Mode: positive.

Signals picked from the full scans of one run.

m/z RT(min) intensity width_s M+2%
229.149 11.62 9.1e0 5 -
223.995 11.64 1.0e1 4 -
137.970 11.65 1.1e1 5 -
143.968 11.66 3.1e1 5 -
186.963 11.67 2.8e1 4 -
249.191 11.67 9.1e0 4 -
140.996 11.68 2.4e1 9 -
130.974 11.68 2.2e1 4 -
241.891 11.68 1.4e1 5 -
111.985 11.68 1.1e1 13 -
110.020 11.69 3.7e1 108 -
111.523 11.69 3.0e1 6 -
141.967 11.73 4.2e1 6 -
579.294 11.73 3.0e1 6 -
115.968 11.73 2.6e1 16 -
113.017 11.73 2.4e1 19 -
653.228 11.73 1.1e1 4 -
130.010 11.75 1.2e1 8 -
100.014 11.75 1.5e1 3 -
184.990 11.76 3.8e1 19 -
186.965 11.77 3.0e1 3 -
1103.065 11.77 1.9e1 4 -
117.965 11.77 1.8e1 6 -
1115.330 11.77 1.0e1 4 -
130.968 11.78 1.9e1 6 -
241.892 11.78 1.6e1 5 -
1117.042 11.78 1.1e1 4 -
1470.767 11.78 9.1e0 4 -
113.967 11.79 4.2e1 56 -
1103.324 11.79 2.1e1 2 -
101.073 11.79 1.3e1 5 -
1103.556 11.80 3.0e1 5 -
454.302 11.81 1.7e1 2 -
186.963 11.82 3.1e1 4 -
128.955 11.82 2.5e1 13 -
145.958 11.82 1.2e1 8 -
141.964 11.83 3.8e1 3 -
243.895 11.84 1.2e1 4 -
158.007 11.85 2.1e1 23 -
154.992 11.85 1.2e1 4 -
